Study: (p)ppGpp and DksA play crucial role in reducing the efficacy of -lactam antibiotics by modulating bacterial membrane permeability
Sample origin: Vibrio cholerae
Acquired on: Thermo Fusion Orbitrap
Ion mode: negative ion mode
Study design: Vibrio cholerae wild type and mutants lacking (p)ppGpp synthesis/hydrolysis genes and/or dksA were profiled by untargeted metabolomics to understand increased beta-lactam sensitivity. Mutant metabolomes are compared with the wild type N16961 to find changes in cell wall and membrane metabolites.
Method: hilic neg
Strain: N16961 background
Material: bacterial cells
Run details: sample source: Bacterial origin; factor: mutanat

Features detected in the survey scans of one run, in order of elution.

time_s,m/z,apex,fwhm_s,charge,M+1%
965,113.0355,7.1e3,68,-,-
965,199.0976,5.1e3,45,-,-
967,98.9667,4.6e4,38,-,-
970,108.9018,4.6e4,15,-,-
970,143.0712,3.5e4,158,-,-
970,143.9784,5.5e3,78,-,-
970,380.8895,4.9e3,71,-,-
974,105.0192,2.9e4,239,-,-
974,218.0065,1.2e4,260,-,-
974,113.0606,5.6e3,172,-,-
977,192.9586,1.5e4,427,-,-
977,670.8376,4.9e3,43,-,-
977,486.8899,4.9e3,116,-,-
979,514.8187,4.8e3,10,-,-
979,381.0059,4.7e3,90,-,-
981,484.8419,7.1e3,19,-,-
982,115.0399,3.7e4,18,-,-
982,171.1026,3.2e4,232,-,-
982,288.8875,1.0e4,379,-,-
982,378.8647,5.7e3,41,-,-
986,221.1503,4.8e3,22,-,-
989,532.8423,5.5e3,19,-,-
991,566.7695,4.8e3,31,-,-
993,98.9667,5.4e4,28,-,-
993,115.0399,3.6e4,19,-,-
995,116.9723,5.5e4,31,-,-
995,108.9018,5.2e4,24,-,-
995,116.0351,1.6e4,631,-,-
996,171.0662,8.2e3,24,-,-
1000,468.8678,6.6e3,10,-,-
1000,510.9344,5.1e3,61,-,-
1001,134.0471,4.0e4,90,-,-
1001,127.0011,3.8e4,50,-,-
1001,115.0763,2.3e4,29,-,-
1001,131.0712,1.2e4,178,-,-
1001,151.0610,9.5e3,425,-,-
1001,151.0511,6.2e3,70,-,-
1001,272.9697,4.7e3,73,-,-
1003,89.0242,5.6e4,49,-,-
1003,134.9444,5.7e3,28,-,-
